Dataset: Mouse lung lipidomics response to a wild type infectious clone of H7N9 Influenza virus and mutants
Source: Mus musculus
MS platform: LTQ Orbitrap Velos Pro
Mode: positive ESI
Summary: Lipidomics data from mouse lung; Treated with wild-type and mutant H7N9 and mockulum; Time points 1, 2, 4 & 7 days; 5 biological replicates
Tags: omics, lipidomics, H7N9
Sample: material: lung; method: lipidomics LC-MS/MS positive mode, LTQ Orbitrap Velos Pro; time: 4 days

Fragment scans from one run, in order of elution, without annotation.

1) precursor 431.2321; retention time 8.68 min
(98.984, 945)
(149.044, 26)
(208.952, 196)
(210.949, 120)
(263.045, 89)
(311.292, 21)
(319.108, 605)
(343.015, 54)
(361.024, 76)
(375.170, 1000)
(395.293, 33)

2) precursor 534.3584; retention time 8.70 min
(184.072, 26)
(320.111, 72)
(321.113, 62)
(375.169, 185)
(376.173, 755)
(377.176, 1000)
(398.360, 26)
(432.235, 289)
(433.238, 732)
(488.305, 26)
(489.299, 168)

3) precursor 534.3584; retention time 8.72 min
(432.249, 114)
(433.231, 174)
(488.363, 312)
(489.316, 1000)

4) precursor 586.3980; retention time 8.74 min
(235.146, 49)
(431.335, 111)
(465.220, 143)
(481.380, 49)
(487.403, 1000)
(488.434, 53)
(523.382, 177)
(526.475, 289)
(540.599, 61)
(541.389, 252)
(551.596, 95)
(556.312, 86)
(568.308, 238)
(569.537, 467)

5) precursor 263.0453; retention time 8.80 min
(121.163, 53)
(135.061, 97)
(147.089, 59)
(149.188, 49)
(151.073, 216)
(163.055, 67)
(201.209, 64)
(203.071, 137)
(207.154, 66)
(217.245, 59)
(221.183, 77)
(244.028, 73)
(245.075, 1000)
(246.023, 53)

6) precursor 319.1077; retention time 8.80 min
(116.070, 34)
(187.143, 158)
(263.045, 1000)
(319.108, 350)

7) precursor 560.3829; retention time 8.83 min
(355.014, 78)
(431.304, 88)
(441.381, 109)
(479.459, 95)
(484.343, 69)
(487.408, 603)
(488.487, 92)
(497.368, 360)
(515.444, 157)
(517.318, 76)
(518.228, 105)
(524.161, 80)
(542.467, 1000)
(543.478, 375)

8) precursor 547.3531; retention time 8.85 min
(362.340, 122)
(371.157, 70)
(404.276, 69)
(447.407, 69)
(448.335, 153)
(455.325, 86)
(487.452, 361)
(488.426, 227)
(489.351, 70)
(502.347, 793)
(515.262, 207)
(529.249, 704)
(530.454, 1000)
(531.342, 65)

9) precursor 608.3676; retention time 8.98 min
(268.213, 208)
(465.431, 143)
(478.410, 172)
(507.410, 194)
(510.456, 204)
(545.323, 239)
(548.324, 178)
(550.491, 177)
(552.404, 145)
(563.602, 530)
(589.836, 305)
(590.660, 927)
(591.434, 1000)
(596.894, 145)

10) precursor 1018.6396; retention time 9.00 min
(464.390, 109)
(531.325, 1000)
(532.358, 641)
(534.145, 75)
(864.520, 84)
(878.598, 145)
(879.208, 89)
(897.267, 214)
(931.669, 170)
(942.211, 81)
(944.260, 69)
(962.699, 127)
(982.244, 144)
(1000.479, 317)

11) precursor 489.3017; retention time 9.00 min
(320.110, 58)
(321.113, 57)
(375.171, 101)
(376.173, 644)
(377.176, 1000)
(432.235, 114)
(433.238, 343)

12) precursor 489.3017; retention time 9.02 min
(376.168, 76)
(377.188, 120)
(431.317, 29)
(432.276, 308)
(433.230, 1000)
(433.910, 52)

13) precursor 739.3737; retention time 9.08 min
(337.139, 216)
(531.358, 386)
(545.367, 599)
(553.627, 562)
(554.549, 787)
(603.228, 279)
(641.650, 354)
(648.427, 238)
(651.211, 657)
(654.106, 274)
(679.258, 318)
(703.380, 462)
(707.464, 493)
(721.473, 1000)

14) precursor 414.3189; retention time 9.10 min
(111.130, 43)
(123.034, 64)
(137.099, 60)
(144.960, 190)
(193.149, 206)
(211.117, 531)
(217.131, 124)
(235.200, 55)
(253.287, 46)
(337.255, 83)
(355.221, 374)
(369.156, 1000)
(396.388, 58)
(397.363, 112)

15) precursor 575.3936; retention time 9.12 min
(237.026, 142)
(390.351, 170)
(432.266, 162)
(459.262, 136)
(477.213, 119)
(487.426, 293)
(488.359, 683)
(520.192, 119)
(529.565, 266)
(530.438, 1000)
(539.743, 113)
(541.317, 145)
(557.399, 599)
(558.352, 109)

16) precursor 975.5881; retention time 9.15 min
(263.975, 54)
(319.140, 89)
(375.197, 494)
(376.242, 582)
(377.240, 170)
(431.322, 326)
(432.335, 527)
(433.339, 209)
(487.304, 726)
(488.264, 1000)
(489.349, 508)
(919.335, 60)
(939.968, 69)
(957.552, 85)

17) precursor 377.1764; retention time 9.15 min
(119.085, 34)
(263.045, 135)
(264.048, 450)
(265.051, 567)
(284.293, 25)
(319.107, 37)
(320.111, 387)
(321.113, 1000)
(375.151, 24)
(377.178, 463)

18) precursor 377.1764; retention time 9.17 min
(264.092, 31)
(265.088, 24)
(319.106, 114)
(320.115, 681)
(321.072, 1000)
(321.672, 61)
(359.135, 30)

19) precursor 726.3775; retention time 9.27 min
(240.206, 248)
(293.281, 282)
(309.789, 226)
(364.411, 193)
(532.480, 527)
(559.443, 194)
(624.273, 247)
(628.745, 359)
(638.181, 333)
(663.674, 395)
(666.459, 1000)
(688.465, 206)
(689.212, 282)
(708.593, 638)

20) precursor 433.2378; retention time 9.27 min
(98.984, 1000)
(208.951, 92)
(210.948, 82)
(244.997, 30)
(264.049, 43)
(265.050, 28)
(313.272, 27)
(320.110, 129)
(321.027, 28)
(321.113, 172)
(376.172, 78)
(377.088, 28)
(377.177, 207)

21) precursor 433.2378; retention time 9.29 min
(141.114, 24)
(275.076, 29)
(289.137, 30)
(320.895, 156)
(322.945, 115)
(375.296, 31)
(376.135, 292)
(377.134, 1000)
(378.060, 27)
(415.326, 45)
(416.305, 30)

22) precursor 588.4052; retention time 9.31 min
(433.095, 289)
(488.380, 381)
(489.343, 385)
(507.386, 318)
(525.297, 497)
(531.324, 294)
(532.372, 268)
(543.425, 664)
(547.205, 226)
(552.571, 224)
(553.432, 326)
(556.346, 217)
(570.473, 1000)
(571.559, 275)

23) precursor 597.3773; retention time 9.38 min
(355.308, 188)
(409.433, 152)
(476.402, 162)
(487.364, 141)
(499.484, 214)
(510.151, 243)
(534.393, 337)
(539.276, 187)
(541.175, 389)
(552.413, 695)
(564.720, 144)
(579.274, 855)
(580.253, 411)
(597.371, 1000)

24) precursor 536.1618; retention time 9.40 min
(149.044, 425)
(167.054, 102)
(221.082, 110)
(223.062, 98)
(281.050, 779)
(299.060, 1000)
(341.015, 75)
(344.974, 152)
(359.028, 133)
(415.034, 569)
(434.242, 108)
(435.248, 81)
(491.306, 108)
(503.106, 94)

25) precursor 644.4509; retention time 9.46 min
(459.448, 95)
(465.305, 64)
(487.331, 107)
(552.303, 144)
(581.461, 185)
(584.902, 149)
(585.615, 100)
(599.336, 112)
(600.410, 534)
(601.448, 171)
(609.447, 98)
(626.539, 334)
(627.389, 1000)
(628.400, 58)

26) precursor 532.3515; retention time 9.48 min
(319.108, 41)
(375.171, 1000)
(431.233, 790)
(487.295, 278)
(532.353, 52)

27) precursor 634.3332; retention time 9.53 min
(141.072, 47)
(465.276, 34)
(506.185, 214)
(520.249, 448)
(532.282, 71)
(551.396, 225)
(563.303, 51)
(565.294, 790)
(566.311, 59)
(589.362, 66)
(603.364, 42)
(616.426, 73)
(617.409, 1000)
(618.489, 31)

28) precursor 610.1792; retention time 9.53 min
(149.044, 162)
(167.055, 28)
(221.083, 293)
(225.042, 24)
(239.093, 130)
(266.998, 54)
(281.050, 157)
(285.008, 294)
(299.060, 184)
(344.974, 42)
(355.068, 1000)
(400.983, 109)
(415.034, 96)
(418.992, 79)

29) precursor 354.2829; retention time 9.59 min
(103.065, 1000)
(175.080, 729)
(267.006, 28)
(309.279, 30)
(336.229, 95)
(337.227, 397)

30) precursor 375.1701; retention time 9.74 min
(263.045, 502)
(319.108, 1000)
(375.170, 516)

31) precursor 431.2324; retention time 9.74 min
(98.984, 139)
(208.952, 25)
(263.046, 96)
(319.108, 594)
(375.170, 1000)

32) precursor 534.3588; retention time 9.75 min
(228.022, 24)
(263.039, 25)
(319.099, 51)
(320.111, 114)
(321.115, 90)
(322.148, 23)
(347.911, 26)
(354.902, 27)
(375.171, 149)
(376.173, 817)
(377.176, 1000)
(432.235, 128)
(433.239, 300)
(489.308, 37)

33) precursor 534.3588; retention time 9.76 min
(431.346, 29)
(432.289, 151)
(433.299, 182)
(487.385, 46)
(488.396, 508)
(489.356, 1000)
(490.030, 46)

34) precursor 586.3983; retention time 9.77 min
(362.377, 46)
(431.309, 131)
(445.384, 39)
(477.352, 34)
(483.268, 32)
(487.331, 1000)
(488.221, 48)
(523.416, 110)
(526.344, 222)
(541.348, 146)
(545.217, 66)
(565.833, 45)
(568.435, 168)
(569.459, 193)

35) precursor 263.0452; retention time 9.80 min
(135.124, 58)
(137.125, 72)
(147.031, 58)
(149.106, 81)
(165.198, 81)
(187.205, 50)
(189.219, 113)
(203.192, 115)
(207.126, 108)
(221.154, 94)
(227.278, 130)
(235.180, 42)
(245.175, 1000)
(246.248, 104)

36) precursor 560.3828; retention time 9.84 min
(184.140, 106)
(431.320, 307)
(435.456, 97)
(461.220, 334)
(473.360, 95)
(479.411, 162)
(487.354, 1000)
(497.329, 257)
(500.307, 236)
(504.336, 131)
(515.488, 555)
(517.888, 120)
(542.346, 703)
(543.348, 762)

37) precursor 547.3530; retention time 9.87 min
(362.363, 176)
(405.389, 83)
(442.345, 56)
(471.214, 66)
(487.354, 401)
(488.420, 117)
(489.396, 119)
(491.262, 57)
(501.741, 97)
(502.420, 1000)
(529.427, 799)
(530.392, 977)
(531.205, 67)
(538.582, 205)

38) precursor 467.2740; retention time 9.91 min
(220.158, 44)
(304.374, 42)
(353.146, 76)
(354.194, 69)
(404.313, 142)
(407.030, 134)
(409.134, 61)
(411.264, 111)
(421.268, 108)
(422.349, 260)
(435.207, 78)
(443.841, 40)
(449.295, 1000)
(450.332, 232)

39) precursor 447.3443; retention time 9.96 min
(85.103, 151)
(141.053, 903)
(148.985, 117)
(154.957, 68)
(211.002, 189)
(289.089, 1000)
(297.144, 73)
(307.114, 336)
(311.263, 916)
(312.348, 64)
(391.174, 448)
(429.367, 272)
(430.249, 75)
(431.089, 923)

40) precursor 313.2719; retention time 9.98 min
(123.128, 138)
(129.013, 102)
(148.970, 198)
(183.136, 121)
(204.978, 1000)
(207.116, 134)
(225.183, 97)
(239.134, 611)
(253.271, 544)
(257.188, 227)
(271.262, 401)
(277.241, 107)
(281.172, 130)
(295.182, 749)

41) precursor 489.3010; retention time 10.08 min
(320.111, 78)
(321.114, 94)
(375.170, 104)
(376.173, 709)
(377.176, 1000)
(432.235, 68)
(433.238, 391)

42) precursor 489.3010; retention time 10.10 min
(376.197, 63)
(377.208, 101)
(431.413, 25)
(432.321, 268)
(433.301, 1000)

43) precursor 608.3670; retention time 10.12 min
(267.227, 128)
(465.343, 108)
(503.250, 162)
(510.574, 417)
(535.302, 117)
(545.321, 472)
(548.425, 284)
(549.356, 124)
(550.234, 139)
(552.397, 218)
(563.404, 213)
(588.622, 276)
(590.509, 1000)
(591.547, 412)

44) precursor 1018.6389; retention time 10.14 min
(531.255, 1000)
(532.388, 803)
(599.547, 178)
(694.302, 153)
(768.253, 204)
(791.675, 166)
(870.507, 129)
(878.515, 241)
(921.010, 125)
(931.708, 329)
(964.073, 245)
(987.897, 220)
(1000.855, 538)
(1001.689, 183)

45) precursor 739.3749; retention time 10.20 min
(253.132, 235)
(545.418, 449)
(554.382, 576)
(606.676, 127)
(641.644, 307)
(651.541, 177)
(658.527, 133)
(663.267, 197)
(665.384, 241)
(683.644, 154)
(701.404, 309)
(703.335, 156)
(721.446, 1000)
(722.527, 475)

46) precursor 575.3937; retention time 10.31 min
(387.225, 172)
(454.183, 166)
(477.396, 248)
(487.466, 238)
(488.387, 582)
(494.549, 173)
(511.504, 216)
(512.577, 214)
(515.285, 272)
(517.438, 261)
(530.423, 733)
(557.406, 1000)
(558.357, 222)
(567.153, 161)

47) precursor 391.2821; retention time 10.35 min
(148.983, 964)
(167.011, 241)
(247.120, 20)
(251.128, 22)
(261.161, 239)
(279.138, 1000)
(279.760, 61)
(335.191, 41)
(373.334, 79)

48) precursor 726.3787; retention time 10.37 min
(251.859, 364)
(381.253, 487)
(532.491, 289)
(541.587, 694)
(585.670, 477)
(601.524, 428)
(628.518, 687)
(666.338, 519)
(667.549, 312)
(681.539, 409)
(688.447, 471)
(708.366, 874)
(709.280, 427)
(726.385, 1000)

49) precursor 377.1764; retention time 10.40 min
(263.045, 75)
(264.048, 232)
(265.051, 274)
(319.108, 47)
(320.111, 412)
(321.113, 1000)
(377.177, 806)

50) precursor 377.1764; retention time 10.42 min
(264.077, 21)
(265.073, 29)
(319.097, 105)
(320.165, 582)
(321.152, 1000)
(359.327, 40)

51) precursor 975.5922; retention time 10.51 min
(319.090, 61)
(320.211, 108)
(375.192, 529)
(376.273, 333)
(377.222, 190)
(431.236, 363)
(432.338, 318)
(433.276, 175)
(487.387, 442)
(488.355, 1000)
(489.438, 397)
(808.719, 65)
(957.901, 58)
(966.179, 66)

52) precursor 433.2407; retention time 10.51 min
(98.984, 1000)
(208.952, 215)
(210.949, 283)
(212.945, 33)
(264.042, 25)
(313.273, 21)
(320.111, 100)
(320.917, 42)
(321.114, 123)
(322.914, 43)
(375.146, 22)
(376.172, 195)
(377.177, 596)

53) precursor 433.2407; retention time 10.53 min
(320.968, 117)
(323.009, 100)
(375.166, 30)
(376.211, 277)
(377.224, 1000)
(378.179, 22)
(415.314, 41)
(416.375, 29)

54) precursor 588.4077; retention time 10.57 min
(487.232, 299)
(488.351, 636)
(489.502, 789)
(503.943, 286)
(507.379, 447)
(525.392, 329)
(529.429, 255)
(530.455, 368)
(531.444, 612)
(543.254, 977)
(547.310, 394)
(553.514, 290)
(570.454, 1000)
(571.426, 516)

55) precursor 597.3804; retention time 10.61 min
(257.252, 243)
(355.312, 278)
(393.356, 168)
(454.453, 349)
(498.386, 196)
(508.461, 159)
(534.635, 230)
(539.464, 378)
(541.221, 527)
(552.386, 466)
(553.307, 357)
(566.917, 157)
(579.471, 1000)
(580.370, 332)

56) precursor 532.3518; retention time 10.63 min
(319.108, 43)
(375.170, 1000)
(431.232, 828)
(487.294, 277)
(532.352, 50)

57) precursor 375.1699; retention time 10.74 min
(263.045, 495)
(319.108, 1000)
(375.170, 525)

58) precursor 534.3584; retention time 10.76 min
(135.180, 23)
(195.003, 41)
(220.900, 23)
(222.010, 24)
(319.109, 49)
(320.111, 106)
(321.114, 88)
(375.170, 176)
(376.173, 782)
(377.176, 1000)
(432.236, 128)
(433.239, 339)
(489.309, 62)
(521.605, 23)

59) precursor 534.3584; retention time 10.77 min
(432.320, 114)
(433.287, 175)
(487.530, 35)
(488.365, 296)
(489.328, 1000)
(490.277, 27)

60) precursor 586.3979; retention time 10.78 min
(245.267, 51)
(431.304, 86)
(435.287, 170)
(487.352, 531)
(488.448, 36)
(492.838, 36)
(523.354, 70)
(526.496, 82)
(541.266, 99)
(545.486, 39)
(551.574, 36)
(567.776, 54)
(568.483, 133)
(569.525, 1000)

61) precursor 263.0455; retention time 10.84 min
(119.067, 37)
(121.158, 53)
(135.090, 39)
(149.173, 51)
(162.025, 45)
(163.106, 46)
(165.189, 41)
(179.219, 43)
(203.199, 66)
(204.986, 51)
(217.245, 63)
(221.137, 142)
(235.235, 49)
(245.206, 1000)

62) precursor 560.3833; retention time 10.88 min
(342.222, 142)
(461.145, 192)
(479.455, 166)
(485.378, 145)
(486.395, 177)
(487.313, 305)
(497.353, 423)
(502.579, 129)
(504.273, 161)
(509.342, 147)
(515.313, 509)
(525.384, 262)
(542.313, 1000)
(543.444, 714)

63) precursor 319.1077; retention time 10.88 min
(116.070, 462)
(187.143, 1000)
(263.045, 968)
(319.108, 108)

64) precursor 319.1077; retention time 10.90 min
(187.099, 1000)
(262.999, 955)
(274.192, 23)
(283.272, 21)
(287.102, 23)
(301.253, 131)
(302.176, 45)

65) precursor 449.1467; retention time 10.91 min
(154.930, 62)
(192.947, 33)
(210.961, 35)
(313.270, 1000)
(337.029, 20)
(393.071, 643)
(403.301, 22)
(404.224, 118)
(431.264, 35)

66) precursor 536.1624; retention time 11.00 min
(147.065, 44)
(149.044, 554)
(167.054, 121)
(221.083, 126)
(223.062, 104)
(225.041, 39)
(239.093, 58)
(281.050, 771)
(299.060, 1000)
(326.964, 75)
(341.016, 107)
(344.974, 225)
(359.027, 156)
(415.034, 458)

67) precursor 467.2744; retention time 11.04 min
(183.989, 207)
(327.049, 76)
(389.387, 63)
(404.276, 179)
(407.254, 112)
(409.229, 120)
(411.108, 103)
(421.479, 170)
(422.344, 276)
(426.125, 65)
(448.718, 93)
(449.335, 693)
(450.391, 1000)
(458.833, 97)

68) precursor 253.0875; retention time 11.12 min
(111.121, 52)
(137.122, 50)
(151.053, 39)
(169.038, 61)
(177.050, 45)
(193.104, 111)
(194.974, 271)
(197.194, 38)
(207.149, 137)
(211.116, 359)
(217.265, 184)
(225.099, 43)
(235.127, 1000)
(235.905, 79)

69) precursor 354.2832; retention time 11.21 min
(103.071, 1000)
(175.091, 669)
(267.059, 25)
(309.310, 63)
(337.282, 349)

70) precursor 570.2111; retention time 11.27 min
(227.261, 51)
(293.287, 36)
(311.282, 55)
(385.301, 574)
(391.386, 38)
(449.138, 388)
(465.271, 92)
(471.417, 25)
(483.387, 57)
(489.489, 36)
(507.392, 137)
(525.510, 155)
(552.349, 905)
(553.363, 1000)

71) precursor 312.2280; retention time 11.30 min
(95.085, 192)
(98.984, 1000)
(120.980, 195)
(175.166, 202)
(235.135, 180)
(276.290, 167)
(284.292, 328)

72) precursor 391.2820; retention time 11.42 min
(113.088, 328)
(148.969, 987)
(166.973, 153)
(261.175, 153)
(279.103, 1000)
(279.849, 25)
(373.246, 58)
(374.339, 29)

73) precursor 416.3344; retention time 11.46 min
(85.088, 66)
(143.993, 59)
(144.983, 490)
(237.183, 280)
(255.238, 239)
(269.189, 70)
(339.261, 735)
(353.169, 194)
(356.211, 54)
(357.257, 1000)
(358.269, 75)
(371.214, 266)
(398.371, 135)
(399.329, 76)

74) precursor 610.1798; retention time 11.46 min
(149.044, 486)
(167.055, 85)
(221.083, 542)
(225.041, 67)
(239.093, 257)
(266.997, 133)
(281.050, 319)
(285.008, 1000)
(299.060, 404)
(344.974, 146)
(355.068, 925)
(400.982, 266)
(415.033, 79)
(418.993, 136)

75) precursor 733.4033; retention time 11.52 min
(98.096, 42)
(110.096, 46)
(116.070, 129)
(184.072, 83)
(185.127, 1000)
(187.143, 104)
(199.143, 53)
(230.185, 140)
(244.201, 46)
(504.225, 94)
(587.298, 49)
(589.313, 48)
(601.313, 37)
(733.402, 115)

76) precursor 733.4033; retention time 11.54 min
(183.990, 56)
(185.073, 414)
(230.118, 146)
(244.196, 63)
(256.235, 97)
(504.320, 81)
(527.396, 265)
(549.402, 67)
(587.350, 642)
(589.415, 147)
(601.384, 1000)
(658.486, 188)
(715.676, 58)
(716.621, 64)

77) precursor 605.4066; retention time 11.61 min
(265.278, 71)
(267.185, 45)
(542.420, 45)
(545.524, 27)
(546.454, 167)
(547.398, 1000)
(548.385, 21)
(560.336, 70)
(587.300, 59)
(588.447, 36)

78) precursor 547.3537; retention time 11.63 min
(335.252, 28)
(362.297, 120)
(405.435, 44)
(407.198, 27)
(442.232, 58)
(465.292, 24)
(475.359, 25)
(484.364, 32)
(487.362, 52)
(489.308, 52)
(502.193, 210)
(515.341, 24)
(529.320, 347)
(530.383, 1000)

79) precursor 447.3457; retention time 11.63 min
(117.014, 208)
(149.022, 1000)
(222.049, 236)
(230.286, 225)
(233.281, 277)
(236.172, 290)
(333.199, 237)
(343.011, 418)
(359.024, 270)
(361.024, 523)
(385.115, 250)
(391.104, 439)

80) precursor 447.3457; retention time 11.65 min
(141.185, 648)
(149.017, 121)
(288.126, 62)
(289.111, 901)
(307.144, 407)
(311.187, 55)
(335.153, 58)
(343.046, 108)
(384.361, 62)
(391.158, 164)
(401.917, 56)
(429.466, 171)
(430.204, 80)
(431.124, 1000)

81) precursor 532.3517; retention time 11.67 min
(319.107, 44)
(375.170, 1000)
(431.232, 794)
(487.294, 272)
(532.352, 45)

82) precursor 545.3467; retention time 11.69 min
(214.177, 352)
(252.841, 243)
(303.274, 270)
(417.390, 345)
(435.374, 237)
(447.506, 253)
(455.973, 263)
(457.249, 278)
(464.391, 297)
(485.198, 1000)
(500.489, 794)
(501.466, 316)
(527.369, 643)
(528.472, 449)

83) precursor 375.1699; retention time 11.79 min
(263.046, 497)
(319.108, 1000)
(375.171, 527)

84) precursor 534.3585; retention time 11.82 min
(176.992, 70)
(195.001, 109)
(313.270, 45)
(320.111, 52)
(321.112, 61)
(340.292, 62)
(375.169, 142)
(376.173, 881)
(377.176, 1000)
(417.078, 33)
(431.224, 59)
(432.235, 275)
(433.237, 734)
(489.303, 182)

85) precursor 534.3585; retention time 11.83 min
(431.232, 30)
(432.243, 144)
(433.249, 192)
(487.535, 50)
(488.395, 515)
(489.333, 1000)
(490.250, 28)

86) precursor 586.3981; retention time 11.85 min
(341.409, 31)
(431.305, 132)
(487.291, 1000)
(488.199, 60)
(499.252, 24)
(505.454, 32)
(523.292, 90)
(526.279, 195)
(527.224, 27)
(541.405, 54)
(545.353, 47)
(551.416, 35)
(568.377, 112)
(569.386, 261)

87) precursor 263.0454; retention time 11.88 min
(113.146, 113)
(135.148, 95)
(148.920, 114)
(165.130, 83)
(179.194, 112)
(183.137, 229)
(205.083, 139)
(207.146, 441)
(221.258, 86)
(222.122, 84)
(227.214, 162)
(235.290, 212)
(245.174, 1000)
(246.266, 99)

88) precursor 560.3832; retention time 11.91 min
(209.193, 51)
(403.309, 69)
(431.215, 149)
(462.477, 51)
(479.103, 59)
(487.382, 1000)
(488.369, 105)
(497.344, 133)
(500.477, 74)
(501.270, 49)
(515.439, 317)
(525.496, 50)
(542.772, 116)
(543.460, 488)

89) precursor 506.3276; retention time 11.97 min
(139.013, 45)
(181.129, 40)
(288.806, 43)
(304.066, 47)
(340.706, 54)
(375.165, 55)
(376.174, 443)
(377.176, 621)
(405.345, 50)
(432.237, 274)
(433.238, 1000)
(437.018, 46)
(489.301, 580)
(498.580, 50)

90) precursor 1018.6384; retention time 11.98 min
(298.371, 30)
(500.404, 28)
(511.201, 28)
(525.500, 35)
(531.349, 1000)
(532.345, 583)
(534.277, 28)
(661.473, 26)
(814.485, 37)
(898.423, 40)
(937.141, 23)
(960.651, 25)
(963.655, 30)
(1003.647, 23)

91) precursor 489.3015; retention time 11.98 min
(136.040, 20)
(139.969, 21)
(181.971, 20)
(191.149, 28)
(263.043, 36)
(319.105, 60)
(320.112, 222)
(321.114, 226)
(375.170, 96)
(376.174, 656)
(377.176, 1000)
(389.276, 21)
(433.242, 78)
